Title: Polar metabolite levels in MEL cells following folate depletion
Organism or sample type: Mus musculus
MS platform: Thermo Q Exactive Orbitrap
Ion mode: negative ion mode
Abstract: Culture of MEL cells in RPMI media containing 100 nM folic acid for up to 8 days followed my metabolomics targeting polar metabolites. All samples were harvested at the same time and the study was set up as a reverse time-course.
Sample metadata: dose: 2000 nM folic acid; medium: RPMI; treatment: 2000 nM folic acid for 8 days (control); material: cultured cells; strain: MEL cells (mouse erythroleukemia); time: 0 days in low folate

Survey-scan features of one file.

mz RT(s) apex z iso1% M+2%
71.014 538 7.0e5 - - -
549.176 538 5.9e5 - - -
226.997 540 2.1e8 1 7 34
99.009 540 7.5e6 1 4 -
111.009 540 5.7e6 1 5 -
117.020 540 2.5e6 - - -
85.030 540 2.1e6 - - -
195.052 540 1.5e6 - - -
161.010 540 1.2e6 - - -
75.009 540 6.9e5 - - -
96.970 543 3.1e7 - - -
130.051 543 1.1e7 1 6 1
89.025 543 4.7e6 1 4 -
132.868 543 2.1e6 - - -
134.866 543 1.2e6 - - -
256.096 543 6.3e5 - - -
318.097 545 4.9e6 1 10 -
171.007 545 3.4e6 - - -
197.809 545 1.2e6 - - -
195.811 545 9.2e5 - - -
88.041 547 4.7e6 1 3 -
379.070 549 1.0e6 1 19 -
179.057 549 9.2e5 - - -
346.057 552 5.9e6 1 10 2
383.048 552 3.4e6 1 14 4
401.059 552 7.6e5 - - -
381.033 552 6.5e5 1 14 -
391.034 552 6.4e5 1 15 -
84.009 552 6.3e5 - - -
90.972 552 5.9e5 - - -
698.084 554 1.3e6 1 27 29
100.986 554 7.4e5 - - -
576.033 554 6.7e5 - - -
662.106 556 1.0e7 1 22 6
94.981 556 7.4e6 - - -
540.055 556 4.3e6 1 16 -
294.030 556 4.0e6 - - -
165.020 556 1.0e6 - - -
255.234 556 8.2e5 - - -
145.062 558 3.9e7 1 5 1
127.052 558 1.6e6 - - -
129.020 561 1.5e7 - - -
375.039 561 3.9e6 1 13 -
368.057 561 2.2e6 - - -
123.902 561 1.9e6 - - -
218.068 561 1.4e6 - - -
838.142 563 3.8e6 - - -
112.988 563 3.3e6 - - -
393.050 563 1.2e6 - - -
175.017 565 4.0e7 - - -
359.044 565 3.0e7 1 13 -
358.048 565 7.7e6 - - -
111.009 565 3.3e6 - - -
365.037 565 2.3e6 - - -
102.020 565 1.4e6 - - -
130.023 565 1.1e6 - - -
86.001 565 1.0e6 - - -
125.900 565 8.9e5 - - -
373.040 568 1.7e7 1 17 -
174.018 568 1.6e7 - - -
175.014 568 1.2e7 - - -
175.012 568 5.7e6 - - -
175.066 568 2.1e6 - - -
418.094 568 1.7e6 - - -
101.025 568 1.4e6 - - -
375.004 568 1.3e6 - - -
175.033 570 4.0e7 - - -
87.009 570 1.4e7 - - -
211.002 570 3.1e6 - - -
351.080 570 2.7e6 - - -
389.015 570 2.4e6 - - -
175.025 572 6.3e9 1 7 1
351.058 572 4.5e8 1 13 3
131.047 572 5.7e6 - - -
113.025 572 5.5e6 - - -
115.004 574 8.8e7 1 4 -
175.040 574 7.7e6 - - -
175.009 574 6.6e6 - - -
174.999 574 5.4e6 - - -
175.054 574 3.7e6 - - -
350.050 574 2.4e6 - - -
175.079 574 2.1e6 - - -
175.075 574 1.8e6 - - -
175.018 577 4.7e7 - - -
71.014 577 3.4e6 - - -
565.038 577 2.5e6 - - -
175.010 579 3.9e6 - - -
86.001 579 2.0e6 - - -
175.088 581 1.0e7 - - -
112.988 581 1.4e6 - - -
105.020 581 1.1e6 - - -
306.077 583 1.2e8 1 10 4
175.104 583 9.0e6 - - -
152.535 583 7.5e6 - - -
127.004 583 5.1e6 - - -
482.110 583 4.2e6 - - -
309.081 583 4.2e6 - - -
175.049 583 2.4e6 - - -
504.092 583 1.6e6 1 39 -
613.164 583 1.5e6 - - -
390.082 586 1.4e6 - - -
534.124 588 2.0e7 1 16 5
665.179 588 3.4e6 1 22 -
74.025 588 1.5e6 - - -
98.967 588 9.1e5 - - -
358.092 590 4.8e6 1 11 -
214.049 590 1.8e6 - - -
717.194 590 1.6e6 - - -
893.229 590 1.1e6 - - -
489.144 590 1.0e6 - - -
280.036 590 6.9e5 - - -
244.060 592 1.9e7 1 6 -
96.970 592 1.3e7 - - -
182.059 592 9.9e6 1 6 -
329.113 592 8.9e6 1 12 -
146.052 592 2.6e6 - - -
505.145 592 2.6e6 1 20 7
168.044 592 1.8e6 - - -
122.986 592 1.8e6 - - -
78.959 592 1.1e6 - - -
152.012 592 1.1e6 - - -
322.079 592 9.4e5 - - -
218.036 592 9.4e5 - - -
145.987 592 8.2e5 - - -
146.094 592 7.4e5 - - -
146.105 592 6.1e5 - - -
146.046 595 3.4e8 1 6 1
128.036 595 2.2e7 1 6 -
102.056 595 9.8e6 - - -
344.061 595 2.0e6 - - -
175.036 595 1.9e6 - - -
152.060 595 1.9e6 - - -
315.082 595 1.6e6 - - -
175.038 595 1.3e6 - - -
147.043 595 1.3e6 - - -
168.028 597 2.4e6 - - -
175.102 597 1.5e6 - - -
278.999 597 1.2e6 - - -
201.022 597 1.1e6 - - -
369.058 597 7.3e5 - - -
123.902 599 1.4e6 - - -
132.031 604 2.5e7 1 5 1
137.041 604 2.3e6 - - -
165.020 604 8.5e5 - - -
375.039 606 3.2e6 1 15 -
426.024 608 7.4e6 1 11 -
346.057 611 8.3e5 - - -
513.089 611 5.9e5 1 16 10
337.057 613 5.8e6 1 8 3
87.009 615 1.6e6 - - -
313.045 615 1.2e6 - - -
94.981 617 8.1e6 - - -
302.534 617 7.0e6 2 19 -
135.030 617 3.4e6 - - -
606.077 620 2.1e7 1 19 5
117.020 620 6.6e6 1 3 -
345.024 620 5.6e6 1 9 3
613.144 620 1.5e6 1 21 5
393.050 620 1.4e6 - - -
168.991 622 4.8e6 1 3 -
338.990 622 8.3e5 - - -
258.039 624 3.1e6 1 6 -
361.019 624 3.0e6 1 10 3
99.009 624 1.0e6 - - -
100.986 624 9.4e5 - - -
385.064 627 3.8e6 - - -
111.009 627 1.8e6 - - -
218.031 627 5.9e5 - - -
367.053 629 1.9e7 1 14 -
128.036 631 1.6e6 - - -
165.041 631 1.1e6 1 7 -
129.020 633 1.4e7 1 6 1
391.034 633 2.0e6 - - -
409.045 633 1.4e6 1 14 -
191.020 636 3.2e7 1 7 1
147.030 636 1.9e7 1 6 1
145.015 636 8.4e6 1 5 1
209.031 636 4.2e6 1 7 2
87.009 636 3.2e6 1 3 -
101.025 636 2.8e6 1 6 -
383.048 636 2.7e6 1 14 -
111.009 636 2.1e6 1 5 -
347.041 636 1.4e6 1 12 -
401.059 636 1.4e6 1 15 -
99.009 636 1.2e6 1 4 -
84.009 636 6.3e5 - - -
229.012 638 1.2e6 1 6 -
259.023 647 7.6e6 1 7 2
103.004 647 6.5e5 - - -
309.047 650 1.3e6 1 13 -
96.970 652 1.0e7 - - -
333.060 652 3.4e6 1 12 -
317.033 652 2.4e6 1 9 -
333.028 652 1.7e6 1 13 -
90.972 652 1.4e6 - - -
168.991 652 1.2e6 - - -
351.039 652 1.2e6 1 13 -
349.023 652 9.3e5 1 12 -
133.019 652 7.5e5 - - -
194.947 652 7.2e5 - - -
